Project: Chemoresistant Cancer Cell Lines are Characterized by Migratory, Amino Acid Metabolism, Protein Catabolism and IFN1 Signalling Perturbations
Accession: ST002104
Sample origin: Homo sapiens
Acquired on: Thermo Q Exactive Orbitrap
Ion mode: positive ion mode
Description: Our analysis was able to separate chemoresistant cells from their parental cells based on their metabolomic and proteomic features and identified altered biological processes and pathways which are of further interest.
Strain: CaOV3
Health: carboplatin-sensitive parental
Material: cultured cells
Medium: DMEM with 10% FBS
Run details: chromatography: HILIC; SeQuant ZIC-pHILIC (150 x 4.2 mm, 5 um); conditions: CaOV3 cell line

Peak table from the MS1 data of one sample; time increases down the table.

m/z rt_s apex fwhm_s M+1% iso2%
921.3071 1022 1.6e6 33 - -
918.3993 1022 1.0e6 8 - -
720.2649 1023 1.2e6 23 - -
576.7008 1023 2.8e6 33 - -
976.5227 1023 1.1e6 22 - -
538.7453 1024 6.7e6 42 - -
921.5760 1024 1.3e6 8 - -
778.6103 1024 1.1e6 39 - -
758.2189 1024 9.8e5 23 - -
138.9196 1025 5.2e6 70 - -
844.8623 1025 1.1e6 17 - -
378.7860 1026 4.6e6 48 - -
840.6108 1026 2.1e6 34 50 -
493.3006 1026 1.2e6 78 - -
370.7537 1027 4.3e6 39 - -
340.8298 1027 3.0e6 49 - -
372.7520 1027 2.0e6 39 - -
876.5697 1027 1.5e6 33 - -
452.6979 1027 1.5e6 35 - -
940.2853 1027 1.2e6 30 - -
678.6543 1028 1.9e6 37 - -
921.8075 1028 9.4e5 20 - -
242.6421 1030 3.6e6 20 35 -
383.0082 1030 1.6e6 12 - -
902.3297 1030 1.2e6 25 70 -
921.6670 1030 1.1e6 29 - -
918.1225 1030 1.0e6 3 - -
238.8757 1031 2.1e6 62 - -
842.0319 1031 1.1e6 5 - -
458.9199 1031 9.4e5 12 - -
176.8693 1032 1.5e6 15 - -
656.8334 1032 1.1e6 12 - -
140.9177 1033 1.1e6 48 - -
418.9656 1033 4.3e6 13 15 27
456.9217 1033 2.7e6 12 15 -
327.0799 1033 2.2e6 10 - -
287.0873 1033 1.5e6 12 - -
263.0872 1033 1.2e6 11 - -
922.3075 1033 9.3e5 9 - -
717.4672 1034 5.1e6 103 - -
556.8778 1034 1.3e6 11 - -
443.1499 1034 1.3e6 16 - -
902.8266 1034 1.2e6 9 - -
144.9628 1034 9.4e5 12 - -
918.2184 1035 1.2e6 9 - -
618.1991 1035 1.1e6 6 - -
219.0267 1037 6.0e6 13 - -
718.4704 1037 2.7e6 91 - -
442.1471 1038 4.6e6 15 - -
492.3032 1038 3.0e6 90 - -
480.1030 1038 2.4e6 15 26 -
252.0479 1039 3.1e6 66 - -
251.0546 1039 2.4e6 75 - -
921.5739 1040 1.3e6 8 - -
841.7838 1041 1.4e6 6 - -
766.9802 1042 1.2e6 11 - -
617.8229 1042 1.1e6 8 - -
918.4897 1042 1.0e6 26 - -
777.1066 1042 9.8e5 6 - -
713.0284 1042 9.5e5 13 - -
689.0704 1043 5.7e6 14 30 28
308.0833 1043 3.9e6 7 - -
727.0268 1043 3.9e6 13 25 -
764.9820 1043 2.3e6 13 - -
921.8464 1043 1.1e6 13 - -
653.1140 1044 2.4e6 14 - -
675.0718 1044 1.2e6 14 44 66
194.0330 1044 1.2e6 21 - -
652.1177 1045 3.2e6 14 - -
484.1172 1045 1.5e6 15 - -
729.0244 1045 1.4e6 15 - -
616.1593 1045 1.3e6 15 - -
308.5836 1045 1.1e6 15 - -
719.4693 1045 1.1e6 81 - -
379.1043 1046 1.3e6 13 - -
841.6148 1046 1.1e6 8 - -
746.0988 1046 1.1e6 18 - -
176.8693 1046 1.0e6 20 - -
177.0507 1047 1.1e6 11 - -
215.0067 1047 1.1e6 12 - -
842.0304 1049 1.5e6 12 - -
96.9280 1051 4.8e6 36 - -
388.6112 1051 1.5e6 15 60 -
617.9477 1053 9.9e5 14 - -
918.3086 1053 1.0e6 8 - -
777.2651 1055 1.2e6 11 - -
841.6159 1059 1.1e6 8 - -
777.4132 1059 9.4e5 5 - -
304.1615 1064 3.4e6 13 16 -
232.0583 1064 1.8e6 38 - -
776.2144 1065 1.6e6 16 - -
845.0270 1065 1.1e6 5 - -
388.1097 1067 4.2e6 36 - -
775.2112 1068 5.1e6 16 - -
813.1677 1069 1.6e6 16 - -
841.7808 1070 1.4e6 8 - -
777.0290 1078 1.1e6 11 - -
841.6163 1079 1.2e6 16 - -
841.8672 1080 1.5e6 5 - -
842.0331 1081 1.1e6 5 - -
375.2231 1085 2.7e6 13 24 -
188.1158 1086 3.2e6 14 15 -
841.9480 1092 1.4e6 26 - -
918.4017 1094 9.7e5 7 - -
841.8664 1097 1.5e6 6 - -
145.0016 1104 9.8e5 20 - -
776.9545 1106 1.1e6 3 - -
918.2178 1112 1.2e6 5 - -
777.1849 1121 1.3e6 22 - -
234.0772 1121 9.7e5 27 - -
918.3079 1123 1.5e6 6 - -
175.1192 1123 1.2e6 69 - -
841.7828 1124 1.5e6 25 - -
212.8424 1124 1.4e6 13 - -
777.1076 1124 1.4e6 8 - -
268.9462 1124 1.3e6 8 - -
696.5376 1126 1.7e6 201 40 -
842.0324 1126 1.4e6 9 - -
918.4924 1126 9.4e5 16 - -
228.1791 1127 4.9e6 211 - -
215.0164 1127 1.5e6 9 - -
276.1958 1127 9.8e5 57 - -
744.8614 1127 9.8e5 3 - -
413.7779 1128 2.1e6 99 - -
918.4012 1128 1.3e6 8 - -
470.1445 1128 9.3e5 14 - -
310.8097 1128 2.1e6 14 - -
144.9654 1128 9.5e5 13 - -
174.8866 1129 5.0e6 15 - -
680.5143 1129 4.5e6 270 23 -
841.8658 1129 1.4e6 20 - -
415.7768 1129 1.4e6 92 - -
268.9511 1129 1.0e6 7 - -
145.9794 1130 1.6e6 123 - -
133.0280 1131 1.9e6 9 - -
153.9572 1131 1.9e6 11 - -
158.9125 1131 1.1e6 17 - -
192.0329 1132 9.5e5 16 - -
105.9537 1134 4.3e6 169 - -
194.8860 1134 2.7e6 157 - -
370.0129 1134 2.3e6 160 - -
411.7803 1134 1.2e6 99 - -
372.0108 1134 1.2e6 155 - -
728.1461 1134 9.5e5 10 - -
424.1023 1135 3.3e6 14 21 -
192.8877 1135 2.8e6 160 - -
455.3497 1135 2.0e6 170 - -
453.8456 1135 1.6e6 104 - -
144.9942 1135 1.4e6 149 - -
144.9728 1135 1.1e6 89 - -
306.0931 1136 4.6e6 13 13 -
841.6149 1137 1.5e6 13 - -
144.9918 1138 1.4e6 136 - -
344.0489 1139 2.7e6 8 14 -
841.5277 1140 9.6e5 8 - -
176.8754 1144 2.3e6 19 - -
94.9298 1144 1.9e6 16 - -
777.2612 1144 1.2e6 17 - -
206.1583 1144 9.7e5 22 - -
841.6984 1146 2.2e6 5 - -
714.8085 1146 1.3e6 8 - -
717.4673 1147 1.2e6 24 - -
160.9016 1149 2.0e6 28 - -
341.7640 1149 1.4e6 100 - -
918.3083 1149 1.1e6 10 - -
659.9786 1149 9.5e5 16 - -
714.8094 1151 1.6e6 6 - -
918.0332 1152 1.0e6 4 - -
260.1970 1153 1.8e6 20 - -
326.8438 1157 5.2e6 149 - -
146.1653 1157 1.5e6 39 - -
236.9172 1158 2.2e6 156 - -
777.0309 1158 1.2e6 6 - -
112.0871 1159 1.3e6 169 - -
841.6147 1160 1.2e6 5 - -
145.0015 1160 1.0e6 5 - -
918.3989 1160 1.0e6 13 - -
659.9013 1160 1.3e6 7 - -
144.9628 1163 1.0e6 16 - -
145.0049 1163 9.8e5 13 - -
841.6996 1164 1.3e6 18 - -
374.2366 1165 2.1e6 191 - -
841.8671 1165 1.7e6 12 - -
349.2647 1165 1.1e6 72 - -
779.6088 1166 9.4e5 19 - -
779.5165 1167 9.7e5 12 - -
714.6428 1168 2.2e6 15 - -
714.7252 1169 2.4e6 5 - -
841.7825 1169 2.3e6 5 - -
714.5587 1169 1.9e6 14 - -
659.8246 1169 1.5e6 12 - -
842.0341 1170 1.2e6 9 - -
714.9749 1172 1.1e6 19 - -
714.8085 1172 2.0e6 17 - -
659.6709 1173 1.3e6 6 - -
144.9276 1173 1.2e6 58 - -
659.7488 1174 1.4e6 17 - -
841.9504 1176 1.6e6 12 - -
714.8919 1176 1.4e6 12 - -
777.0310 1177 1.0e6 12 - -
779.7001 1177 1.0e6 12 - -
714.4765 1179 1.7e6 10 - -
918.4905 1180 9.8e5 6 - -
777.1074 1181 1.2e6 11 - -
603.0240 1182 1.3e6 13 - -
618.9955 1182 9.4e5 11 - -
405.0089 1183 1.1e6 12 - -
777.1851 1186 1.7e6 10 - -
714.9757 1189 1.0e6 5 - -
659.9788 1190 1.4e6 6 - -
841.9489 1190 1.2e6 7 - -
777.0330 1191 1.3e6 4 - -
599.4018 1191 1.1e6 209 - -
308.2181 1192 1.0e6 24 - -
918.3092 1193 1.1e6 11 - -
475.3259 1195 2.0e6 102 - -
351.2504 1195 1.8e6 65 - -
175.1192 1195 1.7e6 70 - -
841.8648 1195 1.5e6 18 - -
194.1177 1195 1.4e6 240 - -
918.2176 1195 1.3e6 4 - -
250.0380 1195 1.5e6 19 - -
659.7493 1195 1.1e6 9 - -
701.4935 1195 1.0e6 65 - -
128.9536 1201 9.8e5 19 - -
243.1579 1203 1.5e6 14 38 -
369.2496 1204 2.4e6 14 - -
234.0772 1207 5.2e6 28 9 -
224.1282 1207 2.4e6 234 - -
185.1287 1207 1.3e6 14 - -
266.1153 1207 1.2e6 141 - -
276.7279 1207 1.4e6 199 - -
841.6990 1207 1.1e6 6 - -
357.2498 1207 9.8e5 13 24 -
553.2079 1208 2.3e6 7 58 -
621.5690 1208 2.0e6 6 - -
618.0735 1209 1.3e6 9 - -
842.1167 1209 1.0e6 28 - -
345.0619 1210 5.0e6 13 25 -
710.2208 1210 1.9e6 11 - -
621.4444 1210 1.7e6 19 - -
617.9479 1210 1.2e6 20 - -
828.4238 1210 1.2e6 5 - -
621.1931 1211 1.5e6 18 - -
714.5576 1211 1.2e6 5 - -
322.0255 1211 1.0e6 8 - -
986.1974 1212 4.6e6 8 46 16
709.9347 1212 2.4e6 11 - -
629.1606 1212 1.9e6 10 30 -
710.3644 1212 1.5e6 16 - -
621.0681 1212 1.0e6 12 - -
470.1442 1212 9.8e5 13 - -
681.1013 1213 6.2e6 10 26 -
194.0447 1213 4.3e6 8 12 -
276.0713 1213 3.9e6 8 16 -
212.0557 1213 2.9e6 8 - -
258.0606 1213 2.7e6 7 - -
710.0777 1213 2.5e6 18 - -
981.2408 1213 2.3e6 6 36 -
453.1719 1213 1.8e6 8 24 -
777.1090 1213 1.4e6 12 - -
643.1466 1213 1.2e6 7 33 -
176.0342 1213 1.1e6 8 - -
441.1359 1213 1.1e6 8 - -
129.0187 1213 9.6e5 8 - -
286.0556 1214 3.3e6 7 12 -
621.3183 1214 2.4e6 5 - -
709.7916 1214 1.7e6 43 - -
401.0499 1214 1.2e6 10 - -
102.0554 1214 1.1e6 9 - -
240.0497 1214 1.1e6 7 - -
621.6940 1214 9.7e5 15 - -
667.1342 1215 3.2e6 10 - -
1002.1647 1215 1.3e6 8 - -
828.2544 1215 1.2e6 11 - -
439.1565 1215 1.2e6 8 - -
214.0909 1216 4.2e6 36 - -
841.7804 1216 1.0e6 14 - -
555.1469 1218 2.6e6 6 - -
104.1072 1219 2.5e6 55 - -
828.0889 1219 1.3e6 8 - -
366.0405 1219 1.0e6 9 - -
234.0772 1221 4.4e6 24 - -
250.0511 1221 2.0e6 23 - -
147.1129 1221 2.0e6 12 - -
777.0315 1228 1.1e6 9 - -
122.0712 1230 1.1e6 223 - -
298.1873 1231 1.3e6 13 - -
451.1194 1231 1.1e6 8 - -
144.9942 1232 1.0e6 72 - -
841.9532 1233 9.4e5 9 - -
123.0555 1234 2.5e6 493 - -
470.2712 1235 3.5e6 15 - -
139.0181 1237 1.8e6 155 - -
471.2745 1238 1.1e6 11 22 -
621.1931 1239 1.3e6 20 - -
130.0864 1242 1.1e6 25 - -
97.9915 1244 1.6e6 162 - -
162.9846 1245 1.0e6 86 - -
147.1128 1248 2.4e6 15 8 -
191.1392 1258 2.2e6 11 - -
308.2180 1260 1.1e6 101 - -
123.5945 1260 9.5e5 12 - -
252.1632 1262 3.5e6 13 35 -
344.1848 1263 1.3e6 11 18 -
177.0871 1264 1.2e6 13 - -
155.0792 1266 1.5e6 12 - -
146.1654 1267 1.3e6 91 - -
188.1396 1280 3.3e6 14 10 -
144.1021 1280 1.4e6 15 - -
141.1137 1286 1.3e6 93 - -
448.6889 1292 1.2e6 49 23 -
685.2816 1296 1.7e6 66 - -
189.1348 1298 4.9e6 14 9 -
709.7913 1299 1.7e6 24 - -
358.2006 1299 6.4e6 27 - -
617.9476 1300 1.3e6 4 - -
147.1581 1301 1.6e6 14 - -
621.3193 1301 1.3e6 5 - -
621.1939 1301 1.1e6 18 72 -
709.9342 1302 1.5e6 24 - -
710.2203 1302 1.2e6 11 - -
477.2712 1302 1.2e6 14 29 -
148.1101 1304 5.2e6 16 - -
315.2007 1304 2.3e6 17 - -
621.4429 1304 1.2e6 18 - -
621.5689 1304 1.1e6 12 - -
359.2041 1304 1.1e6 25 - -
155.1272 1305 2.4e6 15 - -
226.0865 1305 1.3e6 22 - -
331.1651 1305 1.2e6 16 - -
147.0939 1306 2.5e6 8 - -
147.0964 1306 2.5e6 11 - -
147.1251 1307 4.0e6 17 - -
147.1033 1307 3.0e6 19 - -
710.0774 1307 1.4e6 22 - -
147.0905 1308 2.5e6 7 - -
147.1369 1308 1.9e6 6 - -
147.1325 1309 2.9e6 15 - -
828.0886 1310 1.1e6 15 - -
710.3621 1310 9.8e5 6 - -
828.2543 1311 9.9e5 7 - -
147.0968 1313 1.1e6 6 - -
234.0772 1320 1.5e6 39 - -
97.9915 1367 1.4e6 109 - -
175.0584 1371 1.3e6 8 - -
175.1069 1372 4.6e6 21 - -
175.0937 1373 4.1e6 6 - -
175.1398 1373 3.0e6 10 - -
177.1237 1373 2.8e6 24 - -
175.1493 1373 2.7e6 7 - -
175.1792 1373 1.7e6 21 - -
175.1349 1374 4.3e6 26 - -
175.1318 1374 2.9e6 27 - -
116.0708 1374 2.5e6 29 - -
349.2305 1375 6.1e6 19 15 -
371.2124 1375 1.1e6 18 - -
158.0926 1377 3.9e6 25 - -
130.0976 1377 2.7e6 26 - -
220.1130 1377 9.8e5 20 - -
710.2207 1377 9.5e5 21 - -
386.2067 1378 5.5e6 29 19 -
709.7905 1378 1.3e6 6 - -
710.0783 1378 1.1e6 14 - -
185.1273 1379 6.7e6 24 - -
175.0897 1379 2.1e6 16 - -
197.1010 1381 2.9e6 24 - -
709.9343 1381 1.0e6 10 - -
175.0937 1384 4.2e6 7 - -
175.1440 1386 2.0e6 8 - -
175.0903 1386 1.8e6 6 - -
212.0874 1443 1.6e6 8 - -
212.0873 1507 2.1e6 52 - -
97.9915 1507 1.3e6 45 - -
220.1908 1539 3.3e6 209 - -
203.1643 1539 1.7e6 209 - -
212.0872 1542 1.7e6 12 - -
121.9581 1548 1.9e6 238 - -
123.9550 1549 1.1e6 222 - -
212.0874 1560 1.8e6 10 - -
185.1538 1590 2.4e6 210 - -
167.1432 1590 1.3e6 211 - -
343.1447 1616 1.4e6 39 - -
234.0772 1618 2.3e6 216 - -
187.8830 1620 2.1e6 7 - -
211.9133 1620 1.6e6 7 - -
300.8460 1620 1.2e6 8 - -
269.9765 1620 1.1e6 4 - -
237.9113 1621 6.7e6 10 6 -
326.8438 1621 6.4e6 29 8 18
413.7783 1621 5.5e6 25 10 68
210.8991 1621 3.5e6 8 - -
411.7801 1621 3.3e6 16 - -
121.9664 1621 3.3e6 321 - -
212.8971 1621 2.9e6 9 - -
221.8975 1621 2.7e6 8 - -
171.1130 1621 2.4e6 224 11 -
502.7116 1621 2.0e6 27 - -
189.8813 1621 1.9e6 8 - -
209.9151 1621 1.9e6 7 - -
